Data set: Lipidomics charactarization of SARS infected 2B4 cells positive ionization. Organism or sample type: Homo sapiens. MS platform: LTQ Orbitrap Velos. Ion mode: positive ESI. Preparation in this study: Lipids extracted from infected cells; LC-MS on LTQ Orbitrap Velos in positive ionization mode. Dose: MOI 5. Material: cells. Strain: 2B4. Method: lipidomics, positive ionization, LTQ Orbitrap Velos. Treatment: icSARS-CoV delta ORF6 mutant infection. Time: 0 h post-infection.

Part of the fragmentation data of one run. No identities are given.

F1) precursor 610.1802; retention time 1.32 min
149.0442 12
167.0544 4
221.0831 25
239.0935 13
281.0496 13
285.0082 33
299.0603 18
344.9751 6
355.0680 100
400.9817 9
415.0338 7
418.9940 7

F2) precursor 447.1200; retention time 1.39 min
416.2307 7
429.1234 29
430.1766 12
431.0528 100

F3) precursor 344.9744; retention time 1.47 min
301.0994 4
326.1869 13
327.1042 100
328.2488 11
328.9312 14

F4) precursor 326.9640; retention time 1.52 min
98.9837 50
133.0852 3
174.9910 10
233.0350 4
308.0605 4
326.9612 100

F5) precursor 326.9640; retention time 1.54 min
133.0437 7
174.9480 9
177.1452 4
221.1004 4
250.9481 100
253.1537 6
267.1738 5
271.0637 5
283.1248 4
308.0650 5
309.1568 24

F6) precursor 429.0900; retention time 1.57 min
279.0869 5
318.8918 46
340.9602 100
359.0157 7
411.1744 15

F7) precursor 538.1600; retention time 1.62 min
149.0440 65
150.0438 6
151.0405 15
167.0547 19
184.0727 11
221.0831 9
223.0658 8
281.0496 45
282.0498 18
283.0469 65
299.0600 81
300.0610 35
301.0573 100
343.0136 12
344.9725 12
345.9801 8
346.9713 30
353.2657 9
361.0225 16
415.0344 7
416.0326 6
417.0324 54
460.9488 24
478.9611 7
502.0522 10
520.0828 6
521.9145 42
522.9141 36

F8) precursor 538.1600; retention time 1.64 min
280.9987 8
281.9916 5
283.0055 12
505.0849 36
519.5576 9
520.3279 30
521.1494 100

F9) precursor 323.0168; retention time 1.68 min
98.9841 1
175.0009 1
251.0320 3
269.9798 1
276.8125 1
295.0212 3
304.0221 10
305.0256 4
323.0165 100

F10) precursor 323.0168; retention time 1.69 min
163.1603 7
165.1999 4
167.0742 6
211.0078 19
212.9389 5
235.1661 4
249.1016 9
251.0128 13
259.1346 6
263.2895 11
265.1041 7
266.9801 18
269.1581 12
277.1468 12
279.0173 7
280.1645 5
287.2134 23
288.0463 9
295.3229 6
304.2960 16
305.1486 100
305.9989 58
313.9478 17

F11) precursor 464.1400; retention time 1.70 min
113.9824 21
123.0547 24
130.8989 18
157.1148 23
187.1383 21
357.2747 24
374.7839 22
404.9373 100
425.6861 24
437.4202 27
460.7573 30

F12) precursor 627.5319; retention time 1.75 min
203.2267 4
269.2741 8
341.2390 100
342.2922 6
343.2905 7
442.2904 14
529.3638 5
567.4028 4
583.2283 5
592.3556 5
594.5942 5
606.5743 4
607.2857 5
609.2960 27
610.2658 28
611.2073 7
615.7689 22
619.3061 5

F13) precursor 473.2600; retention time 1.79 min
243.1678 9
255.1693 8
272.2965 9
273.1854 9
313.1622 6
333.2245 8
341.2971 8
356.2221 9
375.2089 22
387.9734 10
393.8162 7
397.4032 8
399.2650 8
411.2929 7
413.1310 49
416.3615 13
417.1602 33
420.3290 9
427.2257 12
429.2713 25
431.0480 46
438.2745 10
440.8457 9
455.1596 100
456.0866 54
457.2175 16
464.3991 40
465.2373 13

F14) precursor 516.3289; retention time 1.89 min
373.2990 9
375.2848 9
383.7791 8
415.2234 12
417.2129 11
425.3549 7
441.2289 7
453.3324 7
454.1480 8
455.3667 14
456.1764 7
457.4503 9
460.3314 27
461.3530 8
470.1679 9
472.2992 13
473.4409 14
474.3004 9
480.5062 18
481.1361 27
488.1197 7
494.0438 7
494.9174 10
498.2812 100
499.2689 92
500.2206 8
507.0347 24
507.8487 25

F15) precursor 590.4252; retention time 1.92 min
523.4901 5
530.5417 6
546.2957 5
547.3393 5
555.6378 5
572.3116 28
573.3663 100
581.5852 11

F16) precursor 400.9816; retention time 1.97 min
199.0900 5
201.0988 21
225.0769 6
255.1811 8
265.1048 4
275.1908 5
282.2401 5
283.2200 9
285.2236 5
299.1459 15
300.1873 19
301.1225 10
311.1993 8
327.0337 7
329.1348 21
339.3096 6
341.1939 13
342.1935 5
345.1281 9
355.3873 5
357.1673 9
365.3112 8
373.2397 4
382.3618 20
383.2363 100
384.1104 17
385.9760 21
392.1127 16

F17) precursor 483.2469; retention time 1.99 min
199.1100 6
227.1009 11
415.2651 100
439.2623 5
447.1892 7
465.1234 63
466.1022 22
474.3898 7

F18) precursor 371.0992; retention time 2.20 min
91.0569 13
111.0433 7
129.0538 8
133.0856 5
149.0441 5
266.9956 6
268.2615 9
268.9755 8
285.0079 100
299.0641 5
355.0673 34

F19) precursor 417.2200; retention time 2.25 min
119.0411 94
120.0072 60
121.1091 23
127.0614 9
133.0788 8
217.0925 5
261.0833 5
279.0848 6
280.1467 5
281.0845 7
284.2139 5
295.3228 7
296.1641 17
297.1416 36
329.0531 7
329.9210 5
335.3423 5
349.2192 5
361.1935 9
371.8433 9
373.1628 21
374.9602 5
381.1976 23
387.9908 7
399.1605 100
400.2317 27
400.9182 28
408.1891 11

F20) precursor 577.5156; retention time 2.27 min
151.0709 7
237.1902 15
239.1878 34
247.1720 7
265.2538 40
321.2941 15
397.4288 9
411.4950 7
479.4362 20
487.2765 7
517.2590 9
531.3282 13
533.3140 12
534.0867 14
541.3762 7
542.4506 21
543.3486 8
549.5800 10
556.2344 17
559.2670 100
560.2466 72
561.1411 77
565.5009 24
566.1819 63
567.9998 11
568.7217 46
569.4692 26
571.3644 7

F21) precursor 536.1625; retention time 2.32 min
149.0441 42
167.0545 13
221.0831 12
223.0623 9
239.0937 4
281.0497 62
299.0602 100
341.0157 8
344.9746 26
359.0267 16
415.0341 33
520.9167 13

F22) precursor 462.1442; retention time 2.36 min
418.2500 6
427.2864 5
431.2704 4
440.4342 5
444.0952 29
445.0751 100
452.5235 4
453.2826 5

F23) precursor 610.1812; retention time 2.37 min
149.0439 13
167.0544 4
221.0829 28
239.0931 16
281.0495 13
285.0078 34
299.0599 20
344.9750 6
355.0676 100
400.9822 9
415.0339 8
418.9923 6

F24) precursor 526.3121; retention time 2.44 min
341.2523 18
385.2694 14
421.2728 5
508.2612 100
509.2618 20
517.5560 12
518.4428 5

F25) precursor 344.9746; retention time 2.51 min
314.9591 5
326.2948 14
327.0875 100
328.0978 6
329.0107 10

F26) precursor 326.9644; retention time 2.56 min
133.0204 9
174.9404 9
250.9337 100
281.2027 5
308.1898 6
309.1237 22

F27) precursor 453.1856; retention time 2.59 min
102.1272 4
210.1838 6
244.1218 2
347.8632 2
354.7591 2
399.0657 2
427.3879 2
435.3303 5
453.1866 100

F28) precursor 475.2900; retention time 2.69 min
363.1659 10
415.1903 8
416.1848 32
419.2110 100
457.2655 14
458.2109 9
459.0999 5

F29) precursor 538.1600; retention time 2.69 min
149.0441 90
150.0437 14
151.0408 27
167.0545 30
170.0592 25
221.0824 13
281.0496 61
282.0500 21
283.0468 64
299.0601 79
300.0610 44
301.0573 100
344.9743 21
345.9756 14
346.9722 52
361.0228 20
417.0303 16
460.9483 30
474.0569 26
491.0843 58
492.0827 36
502.0530 81
503.0521 16
509.0966 43
510.0983 31
520.0881 25
521.9157 53
522.9147 32

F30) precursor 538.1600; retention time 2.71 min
281.0132 6
282.9569 8
505.0649 25
519.1715 4
520.0978 40
521.1071 100

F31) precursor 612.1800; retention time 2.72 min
91.0572 8
149.0440 18
182.0820 11
189.2289 6
213.1742 5
221.0817 25
222.0836 8
223.0802 6
239.0939 14
240.0926 5
268.9786 5
281.0488 14
283.0461 7
285.0069 20
286.0081 9
287.0042 22
299.0603 14
301.0577 15
305.0322 5
344.9683 5
355.0674 63
356.0683 38
357.0651 100
393.7437 6
402.9759 12
420.9893 7
595.1128 8
607.5051 6

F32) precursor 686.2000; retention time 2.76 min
341.0399 12
342.0833 8
343.0871 6
355.1234 10
356.0700 7
356.9810 13
429.0288 61
430.1281 34
431.1244 100
501.4164 8
505.2104 9
565.1741 5
571.4265 5
588.5095 8
600.0276 6
621.8355 6
642.2304 14
651.2939 11
653.1998 5
658.1691 6
659.4072 5
668.2747 46
669.2073 55
674.2950 32
674.9227 6
676.5286 7
677.8169 8
679.1895 6

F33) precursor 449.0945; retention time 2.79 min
393.1071 5
430.2330 7
431.2127 27
432.0598 100
433.0566 16
440.0863 5

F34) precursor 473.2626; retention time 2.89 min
266.9235 6
277.3319 8
341.3920 10
361.2081 7
369.0915 6
375.2937 9
387.9812 6
397.2431 7
398.2463 7
401.0877 10
413.1002 37
414.1379 11
416.2544 11
417.2682 28
427.3327 10
429.2310 45
430.1709 19
431.1250 47
444.9008 6
446.1035 7
450.9531 20
452.2214 7
455.1812 100
456.1250 69
457.0975 9
464.4889 43
467.5513 9
473.2578 55

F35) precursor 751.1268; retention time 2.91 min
390.3055 5
491.4575 6
566.4948 7
653.2985 8
707.3699 6
708.0710 8
716.0739 100
728.9603 6
732.5978 10
733.5293 57
734.2330 79
736.9798 4

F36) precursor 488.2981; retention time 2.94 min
245.1682 4
295.1168 4
302.7532 4
347.3079 6
368.8780 6
373.4055 8
392.4487 7
397.2224 4
400.8377 14
415.2622 100
428.2512 15
429.2729 7
442.0066 7
444.2216 14
445.3368 8
446.1831 5
447.3102 6
453.1483 6
457.8676 8
460.0892 6
465.9495 6
466.8440 10
467.7776 5
470.1154 45
471.2209 52
472.0370 8
478.9712 20
482.1162 6

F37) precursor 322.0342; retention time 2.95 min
251.0323 4
268.9775 5
295.0224 5
304.0223 97
322.0326 100

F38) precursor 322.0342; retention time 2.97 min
211.0229 4
224.0665 4
233.0887 5
238.9955 7
259.1673 4
277.0490 5
278.1959 6
279.1308 8
280.1347 10
285.1561 6
287.0054 42
293.1095 8
294.0698 5
303.2869 37
304.0760 74
304.9955 100

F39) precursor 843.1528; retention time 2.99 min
411.0588 73
412.0428 100
808.1143 31

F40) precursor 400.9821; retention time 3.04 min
128.9998 5
201.0785 28
213.1678 7
249.1722 6
255.0937 8
283.2049 5
299.1003 8
300.1978 16
301.1868 13
311.2179 5
313.2220 4
327.1192 6
329.0886 25
339.1497 5
341.1775 10
345.1024 6
355.2977 7
356.2607 6
357.1023 11
359.0153 8
365.1871 17
371.0733 4
373.0977 8
378.3792 7
382.2788 17
383.1713 100
384.1526 24
385.9092 47

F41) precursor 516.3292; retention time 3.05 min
102.1273 100
103.0381 5

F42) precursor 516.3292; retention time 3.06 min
361.2267 7
398.8926 8
401.2009 10
402.3525 7
404.4341 7
415.2848 7
419.2708 7
425.4035 7
445.2703 8
457.2534 15
460.3348 21
463.1091 7
471.8933 23
473.1585 20
474.1161 7
480.7419 19
481.3820 10
486.4845 8
488.2448 8
494.0057 10
498.3325 81
499.2881 100
500.2920 10
503.9034 14
505.1140 10
506.6149 12
507.5306 30
508.3215 23

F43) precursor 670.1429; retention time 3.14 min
465.3300 8
485.4160 7
552.7704 6
554.0986 7
571.5407 24
572.4199 15
573.5370 7
583.3747 8
608.4164 10
610.3247 8
611.5189 7
614.1499 6
617.6724 19
626.0563 17
627.1606 10
633.9509 7
634.6648 5
640.0793 6
647.7322 7
648.4227 10
651.4686 22
652.2269 47
653.2032 100
655.4180 8
659.1631 8
660.7507 16
661.4148 8
662.0819 9

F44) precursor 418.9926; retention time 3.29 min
127.0935 10
265.1946 8
275.0632 19
293.0410 8
363.1375 100
389.4621 7
400.1898 9
401.1733 66
402.1577 29
402.9322 11

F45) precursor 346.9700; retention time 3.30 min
108.0438 100
109.0472 7
239.0785 6
254.0444 6
269.9774 8
311.0410 8
329.0500 41

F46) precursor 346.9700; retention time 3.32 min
108.1081 11
287.2090 5
291.1064 4
311.2298 6
325.0917 6
328.3651 9
329.0648 100
330.1421 11

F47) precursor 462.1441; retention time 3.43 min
444.1135 24
445.0938 100
453.4787 5

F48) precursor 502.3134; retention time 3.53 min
281.1058 10
361.2559 52
415.2339 20
458.2961 7
459.2687 9
467.2517 8
484.2427 48
485.3187 100
485.9756 4
493.1366 15
493.8250 4

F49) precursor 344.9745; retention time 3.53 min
103.0936 5
119.0533 6
129.1419 5
156.9140 6
170.0585 8
199.0504 6
215.1515 5
275.9932 5
283.8916 6
286.0084 9
288.2878 22
313.2135 6
317.0898 32
325.7765 6
326.9638 8
327.0709 100
327.2336 15
330.2367 6
338.3844 6
344.9725 61

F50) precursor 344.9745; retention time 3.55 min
326.1685 13
327.0792 100
328.0726 7
328.9420 20

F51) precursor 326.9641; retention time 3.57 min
133.0474 8
174.9103 9
177.0882 4
250.9505 100
253.1613 4
267.2198 4
283.1169 4
296.9716 4
308.1812 12
309.1989 30
310.1082 4
326.9671 8
